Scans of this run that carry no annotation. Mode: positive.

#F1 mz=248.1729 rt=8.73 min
124.092,100% 148.091,20% 125.093,20% 83.066,19% 165.124,10% 190.122,8% 156.065,5% 206.146,5% 80.058,4% 107.040,3% 124.071,3% 157.140,2%

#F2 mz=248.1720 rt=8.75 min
124.093,100% 107.069,13% 148.092,12% 83.068,12% 165.119,7% 125.103,4% 149.101,4% 125.090,3% 95.068,3% 189.119,3%

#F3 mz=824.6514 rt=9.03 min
184.077,100% 86.104,19% 125.005,15% 185.082,5% 146.987,2%

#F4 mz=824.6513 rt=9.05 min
184.078,100% 86.104,25% 125.006,14% 185.080,7% 104.113,3% 146.985,2% 98.993,2%

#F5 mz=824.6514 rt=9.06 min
184.078,100% 86.104,19% 125.005,15% 185.081,6% 104.115,2% 824.663,2%

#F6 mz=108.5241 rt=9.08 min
106.022,100% 97.017,85% 88.012,78% 75.007,25% 89.009,18% 98.016,15% 85.011,13% 107.021,13% 100.028,11% 84.010,9% 105.021,9% 74.945,6%

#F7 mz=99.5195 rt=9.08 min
97.018,100% 88.011,21% 98.014,20% 88.029,12% 89.010,9% 79.004,8% 74.943,5% 87.984,5% 86.024,4% 79.024,3% 76.941,3% 92.954,3%

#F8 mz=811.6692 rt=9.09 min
184.078,100% 86.103,18% 125.006,14% 185.080,5% 104.114,2%

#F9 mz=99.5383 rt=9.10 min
97.017,100% 88.012,52% 98.015,27% 92.954,19% 88.030,11% 89.011,9% 96.009,8% 79.008,7% 74.942,6% 97.105,3% 90.956,2%

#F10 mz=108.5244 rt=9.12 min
96.017,100% 106.020,91% 87.013,79% 97.017,77% 88.012,60% 106.972,32% 90.954,27% 93.015,27% 92.956,22% 89.964,19% 98.016,18% 87.078,17% 95.020,13% 85.009,12% 102.974,12% 92.859,10% 89.027,9% 89.947,7%

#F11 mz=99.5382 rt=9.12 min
97.017,100% 88.011,45% 88.031,19% 96.014,14% 74.946,11% 90.953,11% 98.013,10% 92.954,10% 79.028,7% 88.048,7% 89.010,6% 77.024,6% 96.855,6% 78.937,5% 91.959,5% 96.951,4% 78.998,4% 97.955,4%

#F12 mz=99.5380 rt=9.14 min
97.016,100% 88.012,71% 98.014,51% 97.038,29% 87.011,25% 88.033,20% 90.952,16% 92.955,14% 96.015,12% 81.944,8% 89.010,8% 79.008,7% 76.939,6% 88.123,5% 74.942,4%

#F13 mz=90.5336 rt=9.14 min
87.012,100% 88.032,57% 88.012,28% 77.020,20% 89.008,18% 86.907,16%

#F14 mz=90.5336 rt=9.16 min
87.012,100% 88.030,72% 79.025,37% 88.015,24% 84.009,15% 85.009,15% 89.008,14% 78.007,9% 81.945,9%

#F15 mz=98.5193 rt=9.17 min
87.012,100% 96.016,91% 97.016,21% 90.955,17% 92.955,10% 78.007,8% 88.010,6% 79.026,5% 88.037,4% 91.954,4% 84.011,4% 89.013,4% 86.005,3% 86.016,3% 75.005,2%

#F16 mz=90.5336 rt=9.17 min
87.011,100% 88.030,56% 84.949,22% 74.952,20% 79.026,19% 87.098,12% 85.946,11%

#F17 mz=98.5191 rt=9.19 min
87.012,100% 96.016,91% 90.955,29% 97.017,28% 88.014,17% 84.011,10% 78.007,9% 86.012,9% 93.015,6% 79.024,5% 89.955,4% 94.014,4% 75.006,4% 76.007,4% 89.034,3% 86.910,3% 87.892,3%

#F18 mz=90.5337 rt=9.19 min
87.011,100% 88.028,40% 79.023,30% 88.004,8% 74.984,8%

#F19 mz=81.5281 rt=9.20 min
76.523,100% 76.580,3% 78.504,3% 78.865,2%

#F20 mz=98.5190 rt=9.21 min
96.017,100% 87.012,90% 97.017,46% 90.955,26% 88.013,13% 86.013,13% 75.004,6% 95.018,6% 92.955,6% 89.950,5% 79.027,4% 87.998,4% 74.948,3% 85.011,3%

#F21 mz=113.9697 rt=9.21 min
90.955,100% 108.965,26% 100.951,22% 92.956,8% 113.970,4% 108.013,4% 100.017,4% 99.010,4% 74.946,3% 91.101,2%

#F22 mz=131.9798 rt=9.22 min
97.015,100% 86.105,48% 106.019,48% 90.956,45% 79.003,35% 99.011,32% 121.970,32% 127.003,28% 117.022,24% 104.018,22% 108.965,20% 81.002,17% 92.911,15% 100.950,15% 83.063,13% 99.103,13% 116.977,13% 89.006,12%

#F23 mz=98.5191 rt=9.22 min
87.012,100% 96.017,80% 97.017,39% 90.955,32% 88.011,5% 74.961,5% 86.027,5% 74.945,4% 89.952,3% 94.950,2% 94.011,2% 91.966,2% 95.021,2%

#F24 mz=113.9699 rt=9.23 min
90.955,100% 100.950,21% 108.965,21% 99.013,8% 100.012,6% 113.970,5% 84.968,5% 92.955,5% 91.954,4% 74.946,4% 108.017,3% 110.971,2% 89.958,2%

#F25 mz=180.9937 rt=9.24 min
97.976,100% 176.989,92% 113.971,69% 174.989,51% 84.967,47% 131.979,44% 115.985,30% 156.979,29% 129.982,26% 102.954,23% 140.965,22% 170.963,21% 117.955,21% 95.091,17% 136.957,15% 139.964,14% 177.964,13% 90.957,12%

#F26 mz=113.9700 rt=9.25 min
90.955,100% 108.965,47% 100.950,26% 99.010,6% 113.969,6% 92.956,5% 89.957,5% 90.008,3% 108.014,3% 74.943,2% 91.959,2% 98.991,2% 110.969,2% 101.013,2% 109.019,2%

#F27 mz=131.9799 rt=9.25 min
86.104,100% 99.008,83% 97.015,80% 90.955,59% 122.027,45% 81.000,42% 84.969,39% 106.021,38% 121.972,37% 107.019,29% 100.950,24% 108.963,21% 74.943,15% 108.994,14% 78.993,14% 87.107,14% 88.019,14% 109.028,13%

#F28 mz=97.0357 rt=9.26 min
87.013,100% 90.955,15% 86.015,9% 88.009,7% 76.010,6% 92.988,6% 77.046,6% 82.951,5% 97.035,4%

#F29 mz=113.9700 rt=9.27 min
90.955,100% 108.963,27% 100.951,16% 113.970,7% 92.956,5% 99.012,3% 84.970,2%

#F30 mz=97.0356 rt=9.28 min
90.955,100% 87.012,52% 86.014,38% 88.961,30% 75.005,23% 86.998,19% 84.013,18% 94.993,18% 93.014,17% 95.018,13% 91.964,10%

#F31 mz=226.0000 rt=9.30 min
184.974,100% 174.991,84% 116.978,57% 118.948,50% 136.958,48% 117.990,43% 84.968,43% 163.941,33% 178.983,33% 118.972,28% 141.962,28% 138.970,26% 76.960,26% 131.981,24% 119.972,20% 145.937,20% 156.980,18% 160.973,17%

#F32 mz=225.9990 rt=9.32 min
184.976,100% 116.978,68% 90.955,58% 136.958,53% 117.987,44% 174.989,39% 131.980,35% 156.978,32% 203.943,31% 162.012,27% 113.971,26% 163.946,26% 104.966,25% 88.961,24% 179.960,22% 118.946,21% 100.953,19% 138.970,18%

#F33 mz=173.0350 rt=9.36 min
122.024,100% 99.010,94% 104.017,50% 150.019,47% 97.015,45% 107.957,38% 88.022,31% 79.005,30% 127.003,30% 90.954,27% 90.909,26% 132.010,25% 148.030,23% 81.000,21% 108.992,18% 113.969,17% 90.982,16% 113.946,13%

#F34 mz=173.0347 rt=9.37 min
122.025,100% 99.011,69% 150.020,51% 104.016,48% 132.008,25% 127.004,24% 84.966,18% 89.949,18% 79.005,17% 88.022,17% 81.002,17% 125.968,15% 90.913,14% 148.979,12% 108.919,10% 106.030,10% 97.016,9% 107.959,8%

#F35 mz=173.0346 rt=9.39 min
122.026,100% 99.010,52% 132.009,48% 150.017,34% 84.967,25% 97.017,24% 125.963,21% 127.004,20% 89.946,18% 90.954,18% 81.001,17% 151.020,13% 90.911,11% 130.977,9% 152.958,9% 88.020,9% 79.005,8% 97.998,8%

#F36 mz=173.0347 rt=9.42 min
122.024,100% 104.016,68% 99.011,59% 127.010,50% 132.010,49% 84.965,42% 125.966,32% 113.973,28% 150.016,26% 117.020,25% 90.910,22% 140.035,22% 148.983,19% 116.983,18% 97.016,16% 89.944,15% 81.000,15% 125.877,14%

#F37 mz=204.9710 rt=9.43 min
84.967,100% 178.955,22% 184.976,17% 174.986,14% 102.977,12% 156.982,12% 122.026,11% 148.987,11% 120.986,11% 191.975,10% 131.097,9% 90.959,8% 110.113,8% 174.954,8% 136.958,7% 168.988,7% 117.970,7% 166.967,7%

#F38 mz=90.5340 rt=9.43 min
87.012,100% 75.905,24% 86.025,24% 88.011,20% 77.022,18%

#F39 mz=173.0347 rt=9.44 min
122.026,100% 99.011,59% 150.021,49% 132.008,47% 97.015,46% 127.004,32% 107.958,32% 79.004,27% 148.981,27% 81.001,20% 104.013,19% 155.981,18% 125.967,17% 84.969,16% 88.999,15% 107.006,13% 145.986,13% 131.980,12%

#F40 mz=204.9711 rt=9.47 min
84.965,100% 174.985,26% 160.953,24% 102.977,21% 156.977,20% 164.967,18% 148.099,17% 163.957,16% 125.016,16% 136.025,15% 106.998,15% 181.939,15% 180.954,14% 104.964,14% 186.959,13% 146.965,13% 150.970,13% 198.942,12%

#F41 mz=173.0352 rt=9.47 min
122.024,100% 99.010,89% 125.967,69% 97.012,64% 150.018,60% 107.957,52% 79.006,40% 81.000,39% 90.956,37% 89.948,34% 123.027,30% 90.912,29% 127.006,29% 84.965,27% 104.017,25% 148.983,23% 113.968,22% 130.970,20%

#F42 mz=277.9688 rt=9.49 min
234.956,100% 203.941,71% 213.926,66% 169.938,54% 201.926,49% 183.916,39% 252.966,35% 186.941,32% 204.947,31% 235.954,21% 219.938,20% 179.933,19% 168.930,18% 216.945,18% 167.922,16% 185.928,16% 198.936,12% 231.935,12%

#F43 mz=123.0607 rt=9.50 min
99.954,100% 80.057,54% 123.060,49% 96.051,26% 90.955,24% 78.041,18% 106.033,15% 109.035,13% 84.972,12% 117.966,12% 101.954,11% 83.067,9% 117.019,7% 99.928,7% 97.017,6% 110.959,6% 88.030,5%

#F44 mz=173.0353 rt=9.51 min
150.017,100% 99.011,79% 104.013,53% 97.014,52% 122.025,48% 84.965,37% 148.983,31% 102.976,29% 90.953,27% 125.968,24% 113.969,20% 107.952,19% 127.001,18% 168.932,17% 103.961,15% 89.947,15% 116.951,13% 131.019,13%

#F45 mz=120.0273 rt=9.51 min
97.002,100% 79.000,21% 115.971,13% 84.022,12% 91.972,12% 98.029,11% 90.958,10% 117.971,10% 95.058,9% 99.004,9% 105.952,9% 112.981,9% 103.059,5% 89.969,4% 97.958,4% 107.977,4%

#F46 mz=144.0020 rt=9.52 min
84.967,100% 121.973,58% 122.025,48% 97.017,46% 99.009,24% 116.976,23% 95.018,19% 88.999,14% 120.029,14% 131.978,13% 118.998,10% 79.007,10% 90.999,10% 113.971,10% 102.984,10% 136.959,10% 100.117,9% 102.024,9%

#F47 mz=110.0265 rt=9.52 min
87.011,100% 96.016,95% 105.020,10% 90.956,10% 106.021,9% 97.016,9% 78.007,6% 99.953,5% 88.961,3% 86.014,3% 98.013,2% 95.018,2%

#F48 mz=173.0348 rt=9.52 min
150.021,100% 122.023,80% 84.966,57% 127.002,43% 99.010,43% 97.018,39% 148.990,35% 125.970,26% 107.958,21% 104.015,18% 89.950,17% 90.997,17% 103.014,16% 144.970,16% 145.079,16% 125.009,16% 130.979,16% 102.976,14%

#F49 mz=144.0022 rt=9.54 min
84.968,100% 121.971,79% 85.066,17% 122.031,16% 99.008,15% 131.970,15% 74.947,13% 79.004,13% 116.980,12% 140.006,12% 102.975,11% 135.080,11% 97.001,11% 129.943,10% 81.005,10% 75.962,9% 91.061,9% 80.929,8%

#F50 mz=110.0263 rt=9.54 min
87.012,100% 96.016,85% 97.016,13% 105.022,10% 99.955,8% 78.007,7% 90.954,7% 86.015,5% 106.023,5% 88.012,5% 102.964,4% 98.016,2% 95.994,2%

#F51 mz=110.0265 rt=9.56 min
87.012,100% 96.016,90% 90.955,8% 106.022,6% 105.020,6% 97.016,5% 78.008,5% 98.017,5% 95.017,5% 99.954,3% 86.014,2%

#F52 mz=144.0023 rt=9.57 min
84.967,100% 121.971,49% 122.024,30% 97.015,17% 99.011,15% 79.006,13% 124.979,12% 77.015,10% 83.032,9% 89.003,9% 118.945,8% 120.026,8% 120.039,8% 132.934,8% 104.017,8% 133.020,7% 81.001,7% 136.958,7%

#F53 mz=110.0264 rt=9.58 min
87.012,100% 96.016,95% 105.020,9% 90.954,8% 78.005,6% 97.015,6% 99.954,5% 106.019,5% 88.013,2% 84.014,2%

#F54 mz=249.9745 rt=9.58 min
203.941,100% 174.989,41% 205.932,35% 84.967,33% 204.944,32% 200.953,31% 188.944,28% 234.956,23% 167.925,23% 185.933,21% 186.938,21% 202.978,19% 184.977,18% 228.950,16% 176.984,14% 167.960,13% 211.898,13% 182.937,13%

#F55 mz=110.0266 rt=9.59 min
87.012,100% 96.016,80% 97.018,11% 99.954,6% 105.020,5% 78.008,4% 106.021,4% 86.016,4% 90.954,3%

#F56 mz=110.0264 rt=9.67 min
87.012,100% 96.017,75% 99.955,9% 105.021,9% 97.018,7% 90.955,6% 78.008,6% 86.015,5% 88.010,4%

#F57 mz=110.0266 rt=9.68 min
87.012,100% 96.016,88% 105.021,10% 97.017,9% 99.955,7% 78.007,6% 86.013,4% 90.954,4% 88.012,3% 106.022,3% 84.011,3%

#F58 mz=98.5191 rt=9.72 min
87.012,100% 96.016,56% 90.955,35% 97.017,11% 84.010,5% 78.005,4% 86.012,2% 89.958,2% 91.950,2%

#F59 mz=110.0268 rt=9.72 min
87.012,100% 96.016,69% 105.021,12% 90.955,8% 97.016,6% 78.007,6% 99.955,5% 95.018,3% 106.022,3%

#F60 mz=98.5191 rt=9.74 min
87.012,100% 96.016,86% 90.955,33% 95.018,11% 93.016,8% 97.014,7% 78.007,5% 89.960,5% 94.996,5% 84.009,4% 86.014,4% 82.070,4%

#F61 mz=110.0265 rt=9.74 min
87.012,100% 96.016,92% 105.020,10% 97.016,8% 99.955,7% 90.955,6% 78.008,6% 95.018,5% 106.021,4% 87.037,3% 98.014,2% 86.012,2% 107.956,2%

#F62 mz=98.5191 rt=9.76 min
87.011,100% 96.016,89% 90.954,35% 86.015,8% 97.017,8% 95.018,6% 91.958,4% 83.004,3% 74.942,3% 81.945,3% 88.959,2% 93.016,2% 92.984,2% 79.007,2% 84.022,2% 89.956,2%

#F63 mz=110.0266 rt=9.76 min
87.012,100% 96.016,75% 78.008,13% 105.021,12% 97.017,10% 90.954,7% 106.022,6% 95.019,5% 86.014,4% 99.956,4% 88.013,4%

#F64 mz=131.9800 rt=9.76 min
90.954,100% 86.106,61% 108.964,32% 126.999,18% 97.020,15% 90.912,13% 75.037,11% 85.090,11% 98.014,11% 109.969,10% 117.967,9% 79.025,9% 99.009,8% 100.949,8% 128.955,8% 120.988,7% 127.971,7% 106.021,7%

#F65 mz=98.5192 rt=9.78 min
87.011,100% 96.016,91% 90.954,23% 84.011,10% 75.005,10% 78.007,8% 88.013,4% 87.083,3% 86.011,3% 75.978,3% 97.017,2% 88.955,2% 86.958,2%

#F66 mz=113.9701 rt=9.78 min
90.955,100% 108.963,25% 100.951,15% 113.971,10% 74.946,4% 88.972,2% 100.935,2% 97.974,2% 91.963,2%

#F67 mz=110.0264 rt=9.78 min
87.012,100% 96.016,79% 78.008,11% 105.020,10% 90.955,8% 99.955,7% 97.018,4% 86.014,3% 106.021,2%

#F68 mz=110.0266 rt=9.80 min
87.012,100% 96.016,83% 90.954,7% 105.022,7% 97.016,7% 99.954,6% 78.008,6% 86.014,4% 88.012,3% 106.022,2% 95.019,2%

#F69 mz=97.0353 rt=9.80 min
87.013,100% 74.958,19% 78.995,11%

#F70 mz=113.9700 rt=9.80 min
90.954,100% 108.965,24% 100.950,17% 113.971,7%

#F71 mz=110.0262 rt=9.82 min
87.012,100% 96.016,93% 97.016,8% 106.022,7% 78.007,7% 105.023,7% 99.956,6% 90.954,5% 95.019,4% 98.014,2% 84.007,2%

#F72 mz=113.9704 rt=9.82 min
90.955,100% 108.964,32% 100.950,25% 113.972,7% 102.924,5% 83.014,5% 81.041,4% 81.988,3% 109.015,3% 91.959,3% 92.951,3% 99.011,2% 107.983,2%

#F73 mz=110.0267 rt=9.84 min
87.012,100% 96.016,68% 97.016,9% 90.955,8% 99.956,8% 105.023,7% 106.021,4% 86.017,4% 88.012,3% 78.006,3% 95.018,2%

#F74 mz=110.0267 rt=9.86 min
87.012,100% 96.017,78% 99.956,9% 105.021,8% 90.954,7% 95.019,6% 97.018,5% 78.007,5% 86.014,3% 98.014,2% 106.022,2%

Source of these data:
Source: Mus musculus
Mass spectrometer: impact
Study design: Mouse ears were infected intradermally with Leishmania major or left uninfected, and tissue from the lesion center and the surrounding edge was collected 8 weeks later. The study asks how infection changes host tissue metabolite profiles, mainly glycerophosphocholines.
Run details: time: 8 weeks post-infection; treatment: Leishmania major infection; material: ear tissue, lesion site or matched center; extract: organic (dichloromethane:methanol 3:1)
Data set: Leishmania major ear infection Apr 2017
Keywords: cutaneous leishmaniasis, ear
